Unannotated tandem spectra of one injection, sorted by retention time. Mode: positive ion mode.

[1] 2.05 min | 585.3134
368.1748 [12]
385.2021 [16]
386.2036 [5]
425.1961 [6]
439.2123 [7]
467.2061 [18]
567.3107 [8]
568.2910 [5]
585.3152 [100]

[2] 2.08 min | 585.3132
285.1023 [7]
368.1745 [14]
385.2005 [21]
386.2085 [5]
425.1953 [5]
439.2119 [10]
440.2159 [7]
467.2051 [22]
567.3082 [6]
568.2969 [12]
585.3170 [100]

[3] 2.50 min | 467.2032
224.0831 [2]
239.0959 [2]
241.1128 [5]
282.1031 [7]
285.1018 [5]
324.1117 [5]
410.1877 [2]
449.1975 [25]
450.1929 [4]
467.2067 [100]

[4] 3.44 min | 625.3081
491.2414 [4]
508.2714 [7]
590.2807 [4]
607.2991 [10]
622.0263 [18]
622.2631 [6]
623.0302 [6]
625.3116 [100]

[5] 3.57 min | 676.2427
277.0240 [3]
363.0623 [2]
674.2530 [6]
676.2474 [100]

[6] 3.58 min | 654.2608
378.1469 [6]
422.1415 [5]
471.1770 [6]
537.2234 [13]
538.2283 [6]
606.2598 [5]
619.2289 [5]
636.2482 [9]
637.2475 [7]
652.2678 [10]
654.2632 [100]

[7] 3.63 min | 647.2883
647.2920 [100]

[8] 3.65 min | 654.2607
239.0481 [4]
295.0739 [7]
322.1204 [3]
404.1276 [3]
454.1503 [3]
471.1773 [3]
520.1967 [3]
537.2213 [12]
538.2302 [3]
554.2516 [4]
555.2503 [3]
588.2405 [3]
591.2340 [3]
606.2533 [4]
609.2599 [3]
624.2711 [6]
636.2538 [12]
637.2502 [5]
638.2421 [3]
649.3065 [3]
650.3093 [6]
652.2682 [7]
654.2645 [100]

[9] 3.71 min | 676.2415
674.2530 [8]
676.2465 [100]

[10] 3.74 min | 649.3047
628.3293 [2]
646.2682 [4]
647.2939 [28]
649.3093 [100]

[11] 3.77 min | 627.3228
368.1753 [8]
385.2014 [23]
425.1967 [7]
439.2112 [6]
463.2133 [5]
467.2040 [18]
506.2150 [6]
568.2894 [7]
605.2857 [18]
606.2742 [14]
607.2820 [8]
609.3182 [6]
623.2968 [8]
624.2830 [27]
625.3096 [37]
627.3256 [100]

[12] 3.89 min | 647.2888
645.2780 [3]
647.2936 [100]

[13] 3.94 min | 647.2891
629.2861 [1]
634.2424 [1]
645.2761 [1]
647.2936 [100]

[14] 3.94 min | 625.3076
491.2456 [6]
508.2682 [4]
509.2779 [5]
540.0022 [5]
562.2798 [6]
579.3008 [4]
587.2809 [5]
605.2849 [22]
606.2896 [18]
607.3004 [10]
622.0278 [13]
623.0289 [4]
623.2902 [6]
625.3121 [100]

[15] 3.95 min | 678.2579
305.0509 [4]
319.0353 [5]
334.2105 [6]
536.1548 [5]
676.2540 [7]
678.2623 [100]

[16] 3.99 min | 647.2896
647.2941 [100]
647.4847 [3]

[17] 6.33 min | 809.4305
169.0990 [47]
170.1024 [4]
173.0401 [6]
209.1654 [2]
222.1605 [3]
240.1709 [14]
247.1826 [2]
250.1562 [7]
264.1703 [3]
268.1655 [100]
269.1691 [14]
275.1745 [3]
278.1494 [10]
292.1661 [4]
299.0847 [27]
300.0871 [6]
334.1219 [6]
336.2282 [14]
337.2307 [3]
344.1053 [5]
353.2534 [9]
363.2390 [9]
364.2425 [2]
381.2485 [21]
382.2518 [6]
391.2329 [17]
392.2370 [5]
447.2048 [3]
457.1895 [12]
458.1923 [3]
466.3393 [3]
476.3221 [44]
477.3247 [12]
494.3330 [3]
637.4058 [3]
809.4360 [12]

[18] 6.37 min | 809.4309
169.0990 [49]
170.1025 [5]
173.0403 [4]
237.1602 [2]
240.1712 [18]
250.1550 [10]
264.1708 [2]
268.1655 [100]
269.1680 [16]
270.1701 [2]
275.1754 [3]
278.1495 [11]
292.1649 [3]
299.0847 [31]
300.0879 [4]
334.1209 [5]
336.2270 [15]
337.2303 [3]
344.1049 [5]
353.2534 [8]
363.2379 [10]
381.2483 [20]
382.2510 [5]
391.2326 [16]
392.2365 [3]
447.2043 [3]
448.3270 [3]
457.1886 [9]
458.1927 [4]
466.3372 [2]
476.3219 [45]
477.3246 [11]
478.3295 [3]
494.3308 [3]
637.4052 [2]
809.4363 [11]

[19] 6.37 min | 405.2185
151.0892 [15]
155.0289 [4]
156.0134 [11]
169.0988 [100]
170.1019 [13]
173.0396 [68]
174.0414 [7]
181.0992 [6]
189.1039 [10]
201.1038 [4]
222.1604 [22]
240.0446 [10]
240.1715 [16]
247.1802 [77]
248.1843 [22]
250.1549 [36]
257.1652 [13]
264.1711 [7]
268.1651 [44]
269.1688 [5]
275.1754 [26]
276.1789 [6]
278.1494 [15]
285.1589 [18]
286.1636 [4]
299.0843 [15]
302.1850 [27]
317.0939 [7]
334.1212 [40]
335.1259 [11]
344.1054 [39]
345.1074 [10]
346.1067 [5]
363.2366 [11]
364.2408 [6]
391.2335 [10]

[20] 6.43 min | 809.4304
169.0987 [56]
170.1016 [5]
173.0387 [3]
222.1625 [3]
237.1595 [3]
240.1716 [16]
241.1750 [3]
250.1565 [8]
264.1730 [3]
268.1655 [100]
269.1692 [13]
275.1747 [4]
278.1485 [11]
279.1532 [3]
292.1644 [4]
299.0844 [28]
300.0866 [6]
334.1200 [4]
336.2276 [16]
337.2314 [4]
344.1048 [5]
353.2544 [6]
363.2393 [14]
364.2425 [4]
381.2491 [28]
382.2508 [6]
391.2339 [20]
392.2345 [4]
447.2040 [4]
448.3261 [4]
457.1889 [9]
466.3366 [6]
476.3226 [45]
477.3257 [13]
525.2496 [3]
809.4377 [11]

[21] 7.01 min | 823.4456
169.0990 [62]
170.1025 [7]
187.0559 [6]
222.1608 [8]
240.1706 [22]
250.1554 [16]
268.1656 [100]
269.1684 [22]
278.1492 [8]
292.1654 [7]
313.1002 [41]
314.1068 [8]
336.2272 [21]
337.2311 [5]
353.2542 [7]
358.1243 [5]
363.2386 [16]
364.2357 [5]
381.2490 [22]
382.2531 [7]
391.2333 [17]
392.2361 [8]
461.2184 [8]
471.2057 [21]
473.2009 [5]
476.3205 [59]
477.3247 [11]
823.4524 [13]

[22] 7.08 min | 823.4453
169.0987 [51]
170.1019 [10]
181.0966 [5]
187.0556 [13]
240.1694 [18]
250.1552 [8]
268.1659 [100]
269.1667 [15]
278.1497 [11]
302.1876 [5]
313.0998 [42]
314.1031 [9]
336.2285 [18]
337.2302 [8]
348.1379 [4]
353.2540 [10]
354.2603 [6]
358.1220 [4]
363.2400 [16]
364.2373 [6]
381.2481 [21]
382.2494 [13]
391.2324 [22]
392.2361 [9]
449.3122 [5]
471.2021 [9]
472.2089 [4]
476.3214 [40]
477.3232 [10]
494.3325 [4]
823.4539 [11]

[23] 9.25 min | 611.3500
261.1107 [4]
299.1616 [100]
300.1632 [19]
301.1692 [5]
317.1713 [68]
318.1743 [16]

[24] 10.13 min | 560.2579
557.3915 [12]
558.3928 [4]
560.2607 [100]

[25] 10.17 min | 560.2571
557.3905 [100]
558.3939 [33]
560.2611 [42]

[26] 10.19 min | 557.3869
554.2440 [7]
557.3908 [100]

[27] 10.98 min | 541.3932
200.9521 [1]
538.2496 [2]
541.3960 [100]

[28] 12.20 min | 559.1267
191.0033 [1]
207.0333 [6]
208.0334 [3]
209.0314 [2]
210.0337 [1]
216.9407 [1]
223.0644 [6]
224.0659 [3]
225.0618 [2]
226.0441 [1]
226.0616 [1]
227.0429 [1]
265.0207 [1]
266.9993 [8]
267.9997 [6]
268.9988 [4]
269.9971 [1]
270.9962 [1]
281.0511 [6]
282.0525 [4]
283.0485 [6]
284.0499 [1]
285.0095 [1]
285.0434 [1]
286.0121 [1]
287.0073 [1]
299.0614 [1]
300.0611 [1]
341.0171 [1]
355.0687 [7]
356.0700 [7]
357.0677 [8]
358.0665 [2]
359.0654 [1]
554.8748 [1]
559.1307 [100]

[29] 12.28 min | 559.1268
207.0336 [6]
208.0335 [3]
209.0310 [4]
216.9416 [3]
223.0644 [6]
224.0637 [5]
225.0647 [2]
226.0619 [2]
266.9988 [10]
268.0002 [3]
268.9963 [3]
269.9991 [2]
281.0520 [6]
282.0530 [3]
283.0492 [4]
285.0108 [2]
355.0696 [5]
356.0703 [6]
357.0690 [9]
358.0672 [2]
559.1300 [100]

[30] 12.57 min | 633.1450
147.0686 [1]
207.0332 [4]
208.0342 [1]
209.0313 [1]
223.0643 [5]
224.0655 [2]
225.0445 [1]
225.0624 [1]
266.9991 [7]
267.9999 [4]
268.9970 [3]
269.9969 [1]
281.0510 [6]
282.0515 [3]
283.0492 [2]
285.0092 [1]
287.0085 [1]
299.0621 [1]
341.0175 [3]
342.0184 [2]
343.0153 [2]
344.0145 [1]
355.0693 [10]
356.0704 [8]
357.0674 [6]
358.0678 [2]
359.0650 [1]
371.1007 [1]
633.1495 [100]

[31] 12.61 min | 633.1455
147.0684 [1]
149.0471 [1]
207.0331 [4]
208.0334 [1]
209.0306 [1]
223.0644 [5]
224.0648 [2]
225.0441 [1]
225.0616 [1]
266.9992 [6]
267.9994 [3]
268.9970 [3]
269.9983 [1]
281.0512 [5]
282.0517 [3]
283.0490 [2]
284.0491 [1]
285.0098 [1]
286.0116 [1]
299.0620 [1]
341.0176 [3]
342.0176 [2]
343.0154 [2]
344.0148 [1]
355.0692 [10]
356.0697 [7]
357.0673 [7]
358.0673 [1]
359.0663 [1]
372.1010 [1]
429.0864 [1]
633.1494 [100]

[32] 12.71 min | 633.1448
200.9523 [4]
207.0332 [9]
209.0307 [3]
223.0644 [11]
224.0645 [7]
225.0447 [3]
226.9510 [6]
266.9994 [13]
267.9996 [4]
268.9974 [8]
281.0509 [9]
282.0531 [6]
283.0493 [4]
284.9290 [3]
341.0193 [7]
342.0174 [6]
343.0135 [4]
355.0687 [19]
356.0687 [11]
357.0680 [11]
358.0656 [4]
359.0623 [4]
633.1487 [100]

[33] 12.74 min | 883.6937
158.9658 [4]
200.9530 [7]
226.9525 [5]
881.7043 [24]
883.7007 [100]

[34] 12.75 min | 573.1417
147.0672 [2]
207.0333 [5]
209.0308 [2]
223.0638 [6]
225.0613 [2]
237.0799 [18]
238.0815 [8]
239.0766 [8]
265.0182 [2]
267.0003 [14]
268.0004 [5]
268.9964 [9]
281.0504 [17]
282.0520 [13]
283.0497 [6]
284.0494 [2]
299.0610 [3]
301.2117 [4]
302.2149 [2]
327.9658 [3]
328.9642 [4]
341.0206 [3]
355.0699 [5]
356.0703 [8]
357.0678 [5]
358.0656 [2]
359.0661 [2]
573.1459 [100]

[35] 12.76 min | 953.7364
200.9539 [10]
226.9520 [4]
336.9297 [4]
411.1841 [5]
953.7450 [100]

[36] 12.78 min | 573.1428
147.0679 [2]
148.0704 [1]
207.0338 [6]
207.0728 [1]
208.0331 [2]
209.0312 [1]
221.0848 [2]
223.0642 [6]
224.0663 [2]
225.0617 [1]
237.0797 [18]
238.0802 [7]
239.0765 [5]
266.9994 [7]
267.9988 [4]
268.9966 [3]
269.9971 [1]
281.0510 [13]
282.0514 [9]
283.0490 [8]
284.0500 [2]
285.0093 [2]
286.0096 [1]
299.0622 [2]
301.0602 [1]
301.2112 [3]
326.9655 [1]
327.9654 [2]
342.0191 [1]
343.0158 [3]
355.0697 [8]
356.0702 [7]
357.0665 [5]
358.0681 [3]
416.0376 [1]
573.1459 [100]

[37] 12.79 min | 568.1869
147.0680 [14]
149.0463 [2]
207.0336 [24]
207.0690 [6]
208.0341 [4]
221.0862 [4]
223.0643 [26]
224.0647 [4]
225.0443 [3]
225.0632 [3]
237.0797 [78]
238.0811 [17]
239.0780 [9]
265.0206 [3]
266.9991 [43]
268.0001 [9]
268.9976 [5]
281.0510 [100]
282.0520 [21]
283.0493 [12]
285.0103 [5]
297.0815 [3]
299.0617 [12]
311.0968 [3]
324.9852 [2]
326.9652 [11]
341.0175 [14]
342.0189 [4]
343.0161 [3]
355.0694 [56]
356.0700 [19]
357.0683 [10]
358.0667 [3]
371.0997 [2]
415.0348 [7]
416.0384 [2]

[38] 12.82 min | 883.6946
200.9526 [4]
226.9512 [4]
301.2104 [4]
411.1888 [6]
881.7073 [19]
883.7010 [100]

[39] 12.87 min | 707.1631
147.0683 [2]
149.0475 [1]
207.0329 [3]
208.0338 [1]
209.0312 [1]
221.0855 [1]
223.0643 [5]
224.0653 [2]
225.0448 [1]
225.0616 [1]
266.9991 [7]
268.0000 [3]
268.9972 [2]
281.0508 [7]
282.0517 [3]
283.0494 [2]
285.0095 [1]
297.0829 [1]
299.0622 [1]
341.0173 [8]
342.0179 [5]
343.0153 [4]
344.0144 [1]
355.0692 [12]
356.0697 [8]
357.0670 [7]
358.0670 [2]
359.0290 [1]
360.0258 [1]
361.0263 [1]
371.0996 [1]
373.1002 [1]
429.0876 [1]
430.0888 [1]
431.0863 [1]
707.1678 [100]

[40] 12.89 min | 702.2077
147.0683 [5]
149.0470 [4]
207.0334 [16]
208.0336 [3]
221.0854 [3]
223.0644 [30]
224.0651 [5]
225.0439 [3]
225.0615 [2]
266.9994 [39]
267.9995 [6]
268.9966 [4]
281.0512 [42]
282.0515 [9]
283.0493 [5]
285.0094 [5]
297.0825 [3]
299.0616 [5]
341.0177 [53]
342.0178 [13]
343.0154 [8]
355.0696 [100]
356.0698 [25]
357.0675 [15]
358.0677 [2]
359.0277 [5]
371.1004 [8]
429.0881 [12]
430.0887 [4]
431.0868 [3]

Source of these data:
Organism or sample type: Streptomyces
Instrument: Bruker maXis ESI Quadrupole TOF
Preparation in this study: Strains grown on YPM agar up to 14 days; agar cores extracted with MeOH, SPE (Evolute ABN), C18 UPLC with water/MeOH 0.1% formic acid gradient, Bruker maXis Q-TOF positive ESI, m/z 150-1550.
Material: agar culture extract
Medium: YPM agar
Extract: methanol, solid phase extraction
Keywords: Streptomyces, Insect-associated
MassIVE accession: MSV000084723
